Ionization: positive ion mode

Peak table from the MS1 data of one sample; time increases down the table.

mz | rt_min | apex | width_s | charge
524.531 | 15.89 | 4.3e1 | 5 | -
554.566 | 15.89 | 4.1e1 | 3 | -
555.580 | 15.89 | 2.5e1 | 5 | -
589.552 | 15.89 | 2.4e1 | 4 | -
549.515 | 15.89 | 1.9e1 | 5 | -
601.552 | 15.89 | 1.7e1 | 4 | -
559.505 | 15.89 | 1.7e1 | 4 | -
550.538 | 15.90 | 5.5e1 | 15 | -
538.541 | 15.90 | 4.6e1 | 8 | -
567.575 | 15.90 | 3.6e1 | 8 | -
136.024 | 15.90 | 2.7e1 | 6 | -
553.550 | 15.90 | 2.5e1 | 2 | -
603.562 | 15.90 | 2.4e1 | 4 | -
115.965 | 15.90 | 2.0e1 | 2 | -
138.981 | 15.90 | 1.7e1 | 11 | -
618.597 | 15.91 | 5.1e1 | 10 | -
632.622 | 15.91 | 3.9e1 | 4 | -
471.261 | 15.91 | 3.3e1 | 5 | -
609.617 | 15.91 | 3.2e1 | 7 | -
628.579 | 15.91 | 2.3e1 | 10 | -
563.533 | 15.91 | 2.1e1 | 6 | -
629.578 | 15.91 | 2.1e1 | 4 | -
453.800 | 15.91 | 1.7e1 | 4 | -
710.657 | 15.91 | 1.4e1 | 6 | -
658.647 | 15.91 | 3.4e1 | 6 | -
637.641 | 15.91 | 2.5e1 | 4 | -
535.500 | 15.91 | 2.3e1 | 4 | -
142.992 | 15.91 | 2.2e1 | 5 | -
102.094 | 15.91 | 1.4e1 | 3 | -
629.195 | 15.91 | 1.4e1 | 9 | -
558.503 | 15.91 | 1.4e1 | 10 | -
687.652 | 15.91 | 1.2e1 | 6 | -
184.991 | 15.92 | 6.1e1 | 25 | -
606.597 | 15.92 | 5.8e1 | 7 | -
565.560 | 15.92 | 3.5e1 | 4 | -
145.957 | 15.92 | 2.7e1 | 7 | -
496.482 | 15.92 | 2.6e1 | 4 | -
284.914 | 15.92 | 2.4e1 | 4 | -
670.628 | 15.92 | 2.0e1 | 8 | -
112.088 | 15.92 | 1.8e1 | 16 | -
677.661 | 15.92 | 1.8e1 | 4 | -
286.916 | 15.92 | 1.1e1 | 4 | -
636.648 | 15.93 | 4.5e1 | 5 | -
512.523 | 15.93 | 3.2e1 | 17 | -
541.206 | 15.93 | 2.3e1 | 4 | -
686.670 | 15.93 | 2.0e1 | 4 | -
661.657 | 15.93 | 1.9e1 | 5 | -
114.018 | 15.93 | 1.1e1 | 5 | -
553.559 | 15.94 | 3.3e1 | 5 | -
652.679 | 15.94 | 3.1e1 | 10 | -
676.672 | 15.94 | 3.1e1 | 5 | -
354.379 | 15.94 | 2.7e1 | 4 | -
663.656 | 15.94 | 2.2e1 | 7 | -
102.126 | 15.94 | 1.8e1 | 3 | -
527.543 | 15.94 | 1.4e1 | 3 | -
697.168 | 15.94 | 1.1e1 | 5 | -
338.346 | 15.95 | 5.4e1 | 4 | -
540.559 | 15.95 | 4.7e1 | 4 | -
522.516 | 15.95 | 3.9e1 | 5 | -
642.591 | 15.95 | 3.0e1 | 4 | -
631.597 | 15.95 | 1.8e1 | 4 | -
528.555 | 15.95 | 1.6e1 | 3 | -
698.665 | 15.95 | 1.3e1 | 6 | -
587.538 | 15.95 | 1.3e1 | 4 | -
186.986 | 15.96 | 3.1e1 | 9 | -
467.284 | 15.96 | 2.6e1 | 8 | -
354.373 | 15.96 | 1.9e1 | 5 | -
647.656 | 15.96 | 1.9e1 | 4 | -
516.447 | 15.96 | 1.1e1 | 4 | -
215.128 | 15.96 | 1.1e1 | 6 | -
632.612 | 15.97 | 4.5e1 | 6 | -
146.983 | 15.97 | 4.2e1 | 7 | -
664.677 | 15.97 | 3.7e1 | 9 | -
591.582 | 15.97 | 2.5e1 | 5 | -
542.561 | 15.97 | 2.0e1 | 4 | -
549.526 | 15.97 | 1.9e1 | 4 | -
602.566 | 15.97 | 3.1e1 | 4 | -
644.615 | 15.97 | 2.9e1 | 6 | -
496.493 | 15.97 | 2.8e1 | 3 | -
520.500 | 15.97 | 2.4e1 | 7 | -
525.524 | 15.97 | 2.4e1 | 4 | -
692.705 | 15.97 | 1.8e1 | 5 | -
617.413 | 15.97 | 1.7e1 | 6 | -
484.498 | 15.97 | 1.6e1 | 4 | -
384.353 | 15.97 | 1.5e1 | 4 | -
564.559 | 15.98 | 5.9e1 | 9 | -
574.527 | 15.98 | 3.2e1 | 6 | -
577.564 | 15.98 | 2.5e1 | 10 | -
672.651 | 15.98 | 2.5e1 | 9 | -
690.690 | 15.98 | 2.0e1 | 5 | -
103.957 | 15.98 | 1.9e1 | 4 | -
391.287 | 15.98 | 1.5e1 | 4 | -
554.570 | 15.99 | 5.7e1 | 16 | -
599.415 | 15.99 | 2.9e1 | 4 | -
498.508 | 15.99 | 2.4e1 | 12 | -
115.969 | 15.99 | 1.4e1 | 11 | -
165.995 | 15.99 | 1.3e1 | 4 | -
622.627 | 16.00 | 5.6e1 | 16 | -
648.654 | 16.00 | 4.3e1 | 15 | -
642.607 | 16.00 | 2.8e1 | 16 | -
603.577 | 16.00 | 2.2e1 | 5 | -
668.631 | 16.00 | 1.7e1 | 7 | -
700.693 | 16.00 | 1.6e1 | 4 | -
622.635 | 16.01 | 5.3e1 | 9 | -
565.554 | 16.01 | 3.1e1 | 4 | -
102.129 | 16.01 | 2.9e1 | 6 | -
688.679 | 16.01 | 2.5e1 | 4 | -
677.689 | 16.01 | 1.6e1 | 3 | -
536.521 | 16.02 | 4.3e1 | 5 | -
583.597 | 16.02 | 3.1e1 | 10 | -
349.289 | 16.02 | 2.7e1 | 3 | -
212.214 | 16.02 | 1.5e1 | 3 | -
171.150 | 16.02 | 1.4e1 | 6 | -
582.603 | 16.02 | 5.2e1 | 13 | -
536.513 | 16.02 | 4.0e1 | 7 | -
310.736 | 16.02 | 3.2e1 | 3 | -
665.658 | 16.02 | 2.1e1 | 5 | -
492.279 | 16.02 | 1.8e1 | 3 | -
662.672 | 16.03 | 4.4e1 | 5 | -
534.508 | 16.03 | 3.7e1 | 9 | -
579.573 | 16.03 | 3.2e1 | 4 | -
630.592 | 16.03 | 3.1e1 | 6 | -
644.625 | 16.03 | 2.9e1 | 5 | -
586.525 | 16.03 | 2.5e1 | 6 | -
555.569 | 16.03 | 2.4e1 | 5 | -
715.213 | 16.03 | 2.1e1 | 6 | -
506.470 | 16.03 | 1.7e1 | 3 | -
632.625 | 16.04 | 5.0e1 | 5 | -
141.987 | 16.04 | 3.2e1 | 5 | -
565.563 | 16.04 | 2.9e1 | 4 | -
200.169 | 16.04 | 2.7e1 | 4 | -
145.962 | 16.04 | 2.6e1 | 15 | -
556.572 | 16.04 | 2.3e1 | 5 | -
598.636 | 16.04 | 2.3e1 | 3 | -
651.684 | 16.04 | 1.7e1 | 4 | -
573.537 | 16.04 | 1.5e1 | 5 | -
531.484 | 16.04 | 1.5e1 | 3 | -
657.630 | 16.04 | 1.2e1 | 3 | -
524.521 | 16.05 | 4.6e1 | 6 | -
650.660 | 16.05 | 4.4e1 | 3 | -
494.469 | 16.05 | 2.8e1 | 7 | -
595.599 | 16.05 | 2.8e1 | 5 | -
628.592 | 16.05 | 2.6e1 | 9 | -
101.512 | 16.05 | 1.7e1 | 6 | -
470.464 | 16.05 | 1.4e1 | 4 | -
235.172 | 16.05 | 1.1e1 | 6 | -
590.572 | 16.06 | 5.6e1 | 32 | -
548.519 | 16.06 | 4.2e1 | 6 | -
574.542 | 16.06 | 3.6e1 | 8 | -
136.025 | 16.06 | 3.3e1 | 6 | -
675.682 | 16.06 | 1.5e1 | 3 | -
507.473 | 16.06 | 1.5e1 | 6 | -
526.546 | 16.07 | 3.1e1 | 3 | -
496.484 | 16.07 | 2.3e1 | 3 | -
663.676 | 16.07 | 2.2e1 | 7 | -
182.191 | 16.07 | 2.0e1 | 9 | -
568.587 | 16.08 | 5.6e1 | 6 | -
660.640 | 16.08 | 2.9e1 | 4 | -
712.659 | 16.08 | 1.1e1 | 5 | -
610.633 | 16.08 | 4.5e1 | 11 | -
674.662 | 16.08 | 4.0e1 | 14 | -
619.599 | 16.08 | 2.3e1 | 3 | -
539.547 | 16.08 | 2.1e1 | 7 | -
532.499 | 16.08 | 2.0e1 | 6 | -
702.703 | 16.08 | 2.0e1 | 3 | -
482.475 | 16.08 | 1.9e1 | 5 | -
142.993 | 16.08 | 1.4e1 | 5 | -
638.656 | 16.09 | 4.6e1 | 4 | -
524.530 | 16.09 | 3.8e1 | 5 | -
522.506 | 16.09 | 3.3e1 | 16 | -
512.520 | 16.09 | 2.8e1 | 10 | -
537.510 | 16.09 | 2.1e1 | 5 | -
557.569 | 16.09 | 1.2e1 | 2 | -
636.639 | 16.10 | 4.6e1 | 10 | -
140.994 | 16.10 | 3.0e1 | 3 | -
223.991 | 16.10 | 2.8e1 | 7 | -
103.960 | 16.10 | 2.6e1 | 17 | -
546.505 | 16.10 | 2.4e1 | 5 | -
666.687 | 16.10 | 2.3e1 | 4 | -
600.570 | 16.10 | 2.2e1 | 4 | -
506.476 | 16.10 | 1.8e1 | 4 | -
511.496 | 16.10 | 1.6e1 | 4 | -
533.486 | 16.10 | 1.2e1 | 3 | -
608.617 | 16.11 | 5.6e1 | 8 | -
536.526 | 16.11 | 5.1e1 | 14 | -
596.619 | 16.11 | 3.9e1 | 7 | -
647.618 | 16.11 | 2.4e1 | 5 | -
642.595 | 16.11 | 2.2e1 | 4 | -
157.086 | 16.11 | 1.2e1 | 6 | -
698.648 | 16.11 | 1.1e1 | 3 | -
650.671 | 16.12 | 4.3e1 | 7 | -
595.612 | 16.12 | 3.2e1 | 7 | -
644.618 | 16.12 | 2.9e1 | 5 | -
609.637 | 16.12 | 2.9e1 | 4 | -
102.129 | 16.12 | 2.3e1 | 4 | -
626.561 | 16.12 | 2.0e1 | 5 | -
170.096 | 16.12 | 1.1e1 | 4 | -
527.527 | 16.12 | 1.1e1 | 4 | -
614.569 | 16.13 | 2.6e1 | 4 | -
523.501 | 16.13 | 2.2e1 | 7 | -
113.019 | 16.13 | 2.1e1 | 5 | -
166.001 | 16.13 | 1.2e1 | 2 | -
562.541 | 16.13 | 4.8e1 | 18 | -
602.578 | 16.13 | 3.7e1 | 9 | -
480.452 | 16.13 | 1.8e1 | 5 | -
568.583 | 16.14 | 4.7e1 | 11 | -
664.673 | 16.14 | 3.2e1 | 10 | -
591.561 | 16.14 | 2.4e1 | 4 | -
186.984 | 16.14 | 2.3e1 | 5 | -
656.607 | 16.14 | 2.0e1 | 11 | -
521.495 | 16.14 | 1.8e1 | 3 | -
313.276 | 16.15 | 4.9e1 | 4 | -
579.576 | 16.15 | 3.0e1 | 4 | -
678.693 | 16.15 | 2.8e1 | 8 | -
494.472 | 16.15 | 1.9e1 | 4 | -
495.478 | 16.15 | 1.8e1 | 4 | -
651.649 | 16.15 | 1.7e1 | 3 | -
101.011 | 16.15 | 1.2e1 | 6 | -
552.556 | 16.16 | 5.3e1 | 14 | -
564.549 | 16.16 | 4.7e1 | 4 | 1
660.643 | 16.16 | 4.2e1 | 5 | -
136.026 | 16.16 | 3.0e1 | 4 | -
228.205 | 16.16 | 2.9e1 | 4 | -
546.506 | 16.16 | 2.7e1 | 5 | -
273.177 | 16.16 | 2.6e1 | 7 | -
672.663 | 16.16 | 2.0e1 | 5 | -
670.631 | 16.16 | 1.7e1 | 5 | -
673.651 | 16.16 | 1.7e1 | 6 | -
526.428 | 16.16 | 1.7e1 | 4 | -
582.604 | 16.17 | 4.6e1 | 4 | -
526.543 | 16.17 | 3.2e1 | 6 | 1
563.533 | 16.17 | 2.3e1 | 6 | -
254.253 | 16.17 | 2.2e1 | 3 | -
290.216 | 16.18 | 6.1e1 | 4 | -
610.620 | 16.18 | 3.9e1 | 3 | -
496.500 | 16.18 | 2.0e1 | 9 | -
358.307 | 16.18 | 1.9e1 | 3 | -
718.715 | 16.18 | 1.8e1 | 6 | -
110.021 | 16.18 | 1.0e1 | 8 | -
622.616 | 16.19 | 4.8e1 | 4 | -
593.583 | 16.19 | 2.7e1 | 7 | -
600.563 | 16.19 | 2.5e1 | 6 | -
679.693 | 16.19 | 1.3e1 | 7 | -
577.554 | 16.19 | 2.7e1 | 5 | -
688.677 | 16.19 | 2.3e1 | 10 | -
535.512 | 16.19 | 2.0e1 | 5 | -
682.650 | 16.19 | 1.8e1 | 3 | -
550.541 | 16.20 | 4.7e1 | 2 | -
534.508 | 16.20 | 3.1e1 | 12 | -
605.579 | 16.20 | 2.9e1 | 3 | -
583.604 | 16.20 | 2.8e1 | 5 | -
560.520 | 16.20 | 2.8e1 | 7 | -
665.681 | 16.20 | 1.6e1 | 6 | -
486.515 | 16.20 | 1.2e1 | 5 | -
594.598 | 16.21 | 5.3e1 | 7 | 1
140.998 | 16.21 | 3.3e1 | 13 | -
500.506 | 16.21 | 1.2e1 | 8 | -
610.629 | 16.22 | 3.5e1 | 5 | -
243.888 | 16.22 | 3.1e1 | 6 | -
690.702 | 16.22 | 2.5e1 | 12 | -
223.995 | 16.22 | 2.4e1 | 7 | -
625.638 | 16.22 | 2.1e1 | 2 | -
112.087 | 16.22 | 1.6e1 | 5 | -
618.603 | 16.23 | 4.2e1 | 4 | -
136.026 | 16.23 | 3.8e1 | 6 | -
182.195 | 16.23 | 2.6e1 | 14 | -
658.636 | 16.23 | 2.5e1 | 4 | -
503.428 | 16.23 | 1.3e1 | 5 | -
596.605 | 16.24 | 4.3e1 | 6 | -
582.593 | 16.24 | 4.2e1 | 4 | -
513.518 | 16.24 | 1.7e1 | 4 | -
571.491 | 16.24 | 1.5e1 | 4 | -
644.616 | 16.24 | 3.1e1 | 6 | -
581.579 | 16.24 | 3.0e1 | 11 | -
676.685 | 16.24 | 3.0e1 | 11 | 1
672.646 | 16.24 | 2.6e1 | 6 | -
617.577 | 16.24 | 2.1e1 | 11 | -
686.681 | 16.24 | 1.9e1 | 3 | -
518.480 | 16.24 | 1.6e1 | 7 | -
650.649 | 16.25 | 4.3e1 | 4 | -
548.517 | 16.25 | 3.2e1 | 8 | -
371.112 | 16.25 | 2.8e1 | 3 | -
511.511 | 16.25 | 1.4e1 | 5 | -
483.478 | 16.25 | 1.1e1 | 8 | -
143.962 | 16.26 | 4.9e1 | 4 | -
507.285 | 16.26 | 3.8e1 | 4 | -
526.533 | 16.26 | 2.8e1 | 5 | 1
545.488 | 16.26 | 1.8e1 | 5 | -
589.546 | 16.26 | 1.7e1 | 4 | -
338.347 | 16.27 | 6.1e1 | 16 | -
608.622 | 16.27 | 5.9e1 | 9 | -
566.572 | 16.27 | 5.1e1 | 16 | -
632.617 | 16.27 | 4.4e1 | 18 | -
587.517 | 16.27 | 1.9e1 | 2 | -
698.680 | 16.27 | 1.4e1 | 6 | -
519.472 | 16.27 | 1.3e1 | 6 | -
102.074 | 16.27 | 1.2e1 | 4 | -
184.988 | 16.28 | 4.1e1 | 6 | -
554.577 | 16.28 | 4.0e1 | 7 | -
652.675 | 16.28 | 2.8e1 | 5 | -
583.605 | 16.28 | 2.2e1 | 5 | -
580.583 | 16.29 | 5.7e1 | 7 | -
550.530 | 16.29 | 4.4e1 | 18 | -
554.562 | 16.29 | 4.1e1 | 5 | -
596.623 | 16.29 | 3.6e1 | 5 | -
662.668 | 16.29 | 3.4e1 | 10 | -
630.609 | 16.29 | 3.4e1 | 10 | -
714.703 | 16.29 | 1.8e1 | 4 | -
927.258 | 16.29 | 1.7e1 | 6 | -
625.659 | 16.29 | 1.6e1 | 4 | -
694.713 | 16.29 | 1.5e1 | 5 | -
215.130 | 16.29 | 1.4e1 | 6 | -
564.553 | 16.30 | 4.9e1 | 10 | -
524.523 | 16.30 | 3.1e1 | 5 | -
471.257 | 16.30 | 2.5e1 | 3 | -
399.306 | 16.30 | 1.8e1 | 5 | -
538.540 | 16.30 | 4.5e1 | 21 | -
607.610 | 16.30 | 2.9e1 | 6 | -
661.658 | 16.30 | 2.1e1 | 11 | -
495.459 | 16.30 | 1.9e1 | 3 | -
171.148 | 16.30 | 1.3e1 | 5 | -
622.627 | 16.31 | 5.6e1 | 9 | -
624.643 | 16.31 | 4.0e1 | 8 | -
530.472 | 16.31 | 1.1e1 | 11 | -
149.028 | 16.31 | 1.0e1 | 6 | -
143.967 | 16.32 | 3.6e1 | 2 | -
598.633 | 16.32 | 2.8e1 | 7 | -
243.890 | 16.32 | 2.5e1 | 4 | -
186.988 | 16.32 | 2.0e1 | 11 | -
597.612 | 16.32 | 1.8e1 | 4 | -
689.663 | 16.32 | 1.7e1 | 5 | -
170.097 | 16.32 | 1.1e1 | 3 | -
245.880 | 16.32 | 1.1e1 | 3 | -
512.513 | 16.33 | 3.1e1 | 8 | -
619.601 | 16.33 | 2.9e1 | 4 | -
215.134 | 16.33 | 1.8e1 | 5 | -
929.233 | 16.33 | 1.6e1 | 8 | -
313.275 | 16.33 | 1.5e1 | 4 | -
141.957 | 16.33 | 1.5e1 | 5 | -
258.165 | 16.33 | 1.2e1 | 3 | -
580.591 | 16.34 | 4.8e1 | 5 | -
136.024 | 16.34 | 3.5e1 | 29 | -
103.958 | 16.34 | 3.1e1 | 11 | -
663.662 | 16.34 | 2.1e1 | 8 | -
171.154 | 16.34 | 1.3e1 | 4 | -
604.588 | 16.35 | 5.7e1 | 21 | -
550.542 | 16.35 | 4.1e1 | 13 | -
600.552 | 16.35 | 2.3e1 | 4 | -
217.111 | 16.35 | 1.6e1 | 6 | -
229.148 | 16.35 | 1.2e1 | 8 | -
620.617 | 16.35 | 4.9e1 | 8 | 1
146.986 | 16.35 | 4.7e1 | 13 | -
608.619 | 16.35 | 4.7e1 | 6 | -
562.533 | 16.35 | 3.4e1 | 11 | -
591.575 | 16.35 | 2.6e1 | 6 | -
539.539 | 16.35 | 2.3e1 | 5 | -
413.276 | 16.35 | 2.2e1 | 9 | -
509.501 | 16.35 | 1.6e1 | 5 | -
649.660 | 16.36 | 2.8e1 | 7 | -
612.546 | 16.36 | 2.7e1 | 5 | -
537.507 | 16.36 | 1.9e1 | 4 | -
157.086 | 16.36 | 1.3e1 | 3 | -
576.546 | 16.37 | 4.1e1 | 5 | 1
406.336 | 16.37 | 2.3e1 | 4 | -
666.700 | 16.37 | 2.3e1 | 3 | -
223.993 | 16.37 | 1.6e1 | 6 | -
930.237 | 16.37 | 1.6e1 | 7 | -
677.669 | 16.37 | 1.5e1 | 3 | -
650.662 | 16.38 | 3.5e1 | 9 | -
560.529 | 16.38 | 3.2e1 | 5 | 1
646.639 | 16.38 | 3.1e1 | 7 | -
471.247 | 16.38 | 1.8e1 | 3 | -
453.785 | 16.38 | 1.7e1 | 5 | -
102.093 | 16.38 | 1.7e1 | 5 | -
339.348 | 16.38 | 1.5e1 | 8 | -
578.574 | 16.39 | 5.2e1 | 8 | -
632.622 | 16.39 | 5.0e1 | 3 | -
648.649 | 16.39 | 4.0e1 | 3 | 1
593.580 | 16.39 | 2.7e1 | 5 | -
837.593 | 16.39 | 1.5e1 | 2 | -
565.553 | 16.40 | 3.1e1 | 5 | -
588.555 | 16.40 | 3.1e1 | 7 | -
140.997 | 16.40 | 2.3e1 | 4 | -
243.888 | 16.40 | 2.3e1 | 8 | -
525.524 | 16.40 | 2.1e1 | 8 | -
506.474 | 16.40 | 1.6e1 | 3 | -
275.172 | 16.40 | 1.4e1 | 5 | -
259.169 | 16.40 | 4.1e1 | 5 | -
139.991 | 16.40 | 3.6e1 | 3 | -
689.655 | 16.40 | 1.6e1 | 3 | -
567.570 | 16.41 | 2.5e1 | 13 | -
658.622 | 16.41 | 2.4e1 | 5 | -
593.167 | 16.41 | 2.3e1 | 6 | -
655.201 | 16.41 | 1.8e1 | 4 | -
563.537 | 16.41 | 1.7e1 | 3 | -
594.601 | 16.42 | 5.9e1 | 23 | 1
590.574 | 16.42 | 3.9e1 | 6 | -
654.226 | 16.42 | 3.1e1 | 7 | -
617.579 | 16.42 | 2.6e1 | 4 | -
589.564 | 16.42 | 1.9e1 | 6 | -
